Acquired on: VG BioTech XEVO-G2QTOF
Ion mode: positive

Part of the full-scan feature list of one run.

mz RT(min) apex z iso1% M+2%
320.140 2.40 5.4e2 1 15 -
112.076 2.40 5.0e2 - - -
284.118 2.40 3.9e2 - - -
454.179 2.41 4.0e2 - - -
196.058 2.41 3.5e2 - - -
302.127 2.41 8.9e2 - - -
221.095 2.41 5.7e2 - - -
186.957 2.41 8.9e2 - - -
223.056 2.42 7.0e2 - - -
200.092 2.42 3.8e2 - - -
196.062 2.42 1.0e3 - - -
169.974 2.42 3.9e2 - - -
223.051 2.42 5.8e2 - - -
385.118 2.43 7.6e2 - - -
184.987 2.43 4.4e2 - - -
169.978 2.43 5.6e2 - - -
154.989 2.43 3.8e2 - - -
196.061 2.43 8.7e2 - - -
169.049 2.44 5.1e2 - - -
146.060 2.45 4.8e2 - - -
161.063 2.45 3.5e2 - - -
223.054 2.46 8.6e2 - - -
182.985 2.46 6.1e2 - - -
162.054 2.46 5.8e2 - - -
195.124 2.47 5.5e2 - - -
231.050 2.47 5.3e2 - - -
227.103 2.47 6.6e2 - - -
225.078 2.47 5.4e2 - - -
127.039 2.47 8.3e2 - - -
221.095 2.47 4.9e2 - - -
178.087 2.48 4.2e2 - - -
130.050 2.48 3.6e2 - - -
225.076 2.49 6.7e2 - - -
392.095 2.49 3.8e2 - - -
182.990 2.50 4.0e2 - - -
209.122 2.50 3.9e2 - - -
243.136 2.50 5.0e2 - - -
248.077 2.51 3.7e2 - - -
184.096 2.51 4.9e2 - - -
202.109 2.52 1.0e3 1 25 -
